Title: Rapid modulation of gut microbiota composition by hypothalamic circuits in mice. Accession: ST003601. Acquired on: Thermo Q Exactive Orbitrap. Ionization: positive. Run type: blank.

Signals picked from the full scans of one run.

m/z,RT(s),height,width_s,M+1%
216.0200,1666,3.0e4,35,-
81.0515,1666,1.9e4,19,-
420.8542,1666,1.8e4,64,-
108.0568,1666,1.6e4,26,-
142.0863,1666,1.2e4,42,-
157.1698,1666,1.1e4,22,-
101.1153,1666,1.1e4,71,-
74.0601,1669,2.9e5,68,-
171.9928,1669,4.8e4,155,-
131.0426,1669,3.9e4,58,-
190.1259,1669,3.6e4,93,-
238.9707,1669,2.1e4,87,-
130.1226,1669,1.6e4,158,-
389.8559,1669,1.2e4,35,-
199.9877,1669,1.1e4,38,-
225.9911,1669,1.1e4,22,-
140.0930,1672,2.0e4,103,-
347.9052,1672,1.8e4,132,-
344.9088,1672,1.4e4,48,-
133.1052,1672,1.4e4,87,-
113.1072,1672,1.4e4,48,-
112.0617,1672,1.4e4,39,-
169.0970,1672,1.2e4,71,-
120.1018,1675,6.6e4,13,-
157.0970,1675,4.2e4,32,-
145.0971,1675,3.9e4,51,-
313.9281,1675,3.2e4,142,-
242.9098,1675,2.1e4,222,-
74.0794,1675,2.0e4,988,-
171.1127,1675,1.9e4,29,-
98.0963,1675,1.8e4,122,-
115.1229,1675,1.3e4,45,-
156.1132,1675,1.3e4,26,-
101.1073,1675,1.3e4,32,-
131.1560,1675,1.3e4,42,-
393.8352,1675,1.2e4,84,-
227.1752,1675,1.2e4,51,-
170.0924,1675,1.1e4,22,-
250.9723,1679,6.2e4,292,-
238.0272,1679,1.7e4,45,-
138.1026,1679,1.5e4,58,-
355.8754,1679,1.4e4,51,-
83.0802,1682,1.5e5,45,-
82.0526,1682,8.0e4,19,-
81.0641,1682,6.0e4,116,-
134.0810,1685,1.6e4,61,-
67.0373,1685,1.6e4,64,-
140.9956,1685,1.5e4,26,-
70.0652,1685,1.3e4,42,-
108.0569,1685,1.2e4,61,-
84.0433,1685,1.2e4,26,-
201.9908,1688,9.5e4,235,-
136.0869,1688,3.2e4,87,-
95.0850,1688,2.7e4,116,-
137.0821,1688,2.3e4,29,-
224.0833,1688,1.9e4,39,-
243.0172,1688,1.8e4,96,-
166.0974,1688,1.8e4,103,-
185.9888,1688,1.7e4,110,-
248.9565,1688,1.6e4,64,-
65.0129,1688,1.5e4,122,-
215.8911,1688,1.5e4,123,-
139.1228,1688,1.5e4,106,-
222.9541,1688,1.5e4,19,-
115.0501,1688,1.4e4,135,-
224.9883,1688,1.3e4,83,-
334.8212,1688,1.3e4,32,-
81.0426,1691,1.7e5,42,-
318.8861,1691,7.6e4,161,-
218.9810,1691,4.4e4,247,-
80.0325,1691,3.1e4,328,-
242.9404,1691,2.8e4,113,-
201.9141,1691,2.4e4,77,-
182.9765,1691,1.5e4,74,-
283.1745,1691,1.5e4,87,-
174.0818,1691,1.3e4,65,-
225.9197,1691,1.3e4,64,-
141.9536,1691,1.2e4,65,-
96.0574,1695,8.0e4,280,-
95.0571,1695,7.0e4,132,-
154.9901,1695,6.8e4,363,-
320.8836,1695,3.1e4,126,-
183.9819,1695,1.5e4,158,-
205.9685,1695,1.4e4,52,-
123.0996,1695,1.4e4,26,-
240.9941,1695,1.4e4,32,-
79.0429,1695,1.4e4,84,-
316.9022,1695,1.3e4,81,-
84.0439,1698,1.5e4,48,-
326.9195,1698,1.4e4,67,-
81.0256,1701,6.7e4,42,-
232.8810,1701,1.4e4,135,-
156.0767,1701,1.3e4,81,-
116.0705,1704,3.9e5,145,-
224.0115,1704,3.0e5,299,-
83.0803,1704,1.5e5,36,-
328.9148,1704,9.4e4,148,-
299.9123,1704,7.0e4,132,-
257.9336,1704,5.7e4,196,-
287.8883,1704,2.9e4,68,-
222.0162,1704,2.4e4,165,-
196.0167,1704,2.1e4,218,-
132.0554,1704,1.9e4,170,-
180.1016,1704,1.1e4,29,-
181.9926,1704,1.1e4,29,-
354.9312,1704,1.0e4,32,-
327.9177,1704,9.8e3,23,-
141.9581,1708,1.2e5,193,-
335.8763,1708,7.1e4,116,-
215.9839,1708,3.4e4,26,-
239.0062,1708,3.4e4,123,-
213.9487,1708,3.1e4,87,-
259.9308,1708,2.1e4,142,-
260.0073,1708,2.0e4,103,-
301.2045,1708,1.6e4,19,-
143.9586,1708,1.6e4,68,-
144.0768,1708,1.5e4,223,-
199.9877,1708,1.3e4,16,-
836.7674,1708,1.3e4,58,-
195.0051,1708,1.2e4,29,-
226.0741,1708,1.0e4,42,-
133.0607,1711,1.5e4,36,-
216.9071,1714,1.6e4,161,-
128.9506,1714,1.5e4,77,-
182.0220,1714,1.4e4,119,-
316.8909,1714,1.1e4,16,-
180.9897,1717,1.5e5,280,-
82.0526,1717,8.3e4,36,-
81.0251,1717,6.1e4,65,-
131.9291,1717,3.8e4,129,-
242.0048,1717,3.1e4,132,-
191.9620,1717,2.8e4,193,-
155.1177,1717,1.6e4,90,-
112.0505,1717,1.5e4,45,-
178.9905,1717,1.4e4,84,-
301.9128,1717,1.1e4,52,-
225.1958,1717,1.1e4,45,-
197.9798,1721,5.3e4,132,-
142.0975,1721,2.5e4,100,-
226.9746,1721,2.3e4,132,-
97.9683,1721,2.1e4,164,-
123.0790,1721,1.9e4,200,-
822.7516,1721,1.7e4,52,-
210.1334,1721,1.5e4,94,-
159.1128,1721,1.2e4,58,-
139.0552,1721,1.1e4,16,-
124.0392,1721,1.1e4,29,-
120.0556,1724,2.4e5,58,-
169.9772,1724,3.6e4,164,-
80.0450,1724,1.4e4,177,-
147.9772,1724,1.4e4,97,-
112.9552,1724,1.2e4,65,-
158.9481,1727,5.0e4,129,-
345.9049,1727,3.2e4,116,-
136.9998,1727,1.3e4,65,-
67.0373,1730,1.5e4,78,-
143.1178,1730,1.2e4,32,-
350.3259,1730,1.2e4,32,-
158.1174,1730,1.1e4,29,-
81.0523,1733,1.7e4,52,-
370.8701,1733,1.6e4,42,-
81.0540,1733,1.5e4,19,-
425.2866,1733,1.3e4,19,-
67.0418,1737,3.6e5,42,-
222.9541,1737,1.1e4,36,-
223.0145,1737,1.1e4,33,-
95.0635,1740,6.7e4,200,-
170.9608,1740,4.0e4,132,-
200.9788,1740,3.9e4,123,-
240.0046,1740,2.4e4,167,-
112.0757,1740,1.5e4,65,-
338.2530,1740,1.4e4,45,-
66.0340,1743,2.1e5,39,-
82.0526,1743,8.8e4,26,-
180.0217,1743,5.3e4,190,-
211.9874,1743,4.4e4,139,-
83.0720,1743,2.1e4,116,-
200.9720,1743,1.6e4,87,-
316.8910,1743,1.2e4,26,-
327.2007,1743,1.1e4,36,-
131.0923,1743,1.1e4,26,-
185.9831,1743,1.1e4,29,-
83.0578,1746,4.1e5,55,-
81.0423,1746,1.4e5,71,-
81.0492,1746,3.2e4,29,-
339.8550,1746,2.2e4,113,-
91.0416,1746,1.8e4,36,-
205.9686,1746,1.8e4,52,-
258.0169,1746,1.6e4,48,-
301.2046,1746,1.4e4,29,-
232.1692,1746,1.2e4,32,-
115.1229,1746,1.1e4,26,-
83.0402,1750,1.6e5,36,-
81.0647,1750,5.2e4,29,-
337.8740,1750,2.2e4,129,-
130.1227,1750,1.5e4,39,-
112.0505,1750,1.4e4,32,-
270.9328,1750,1.3e4,29,-
83.0808,1753,1.0e5,23,-
81.0257,1753,5.6e4,32,-
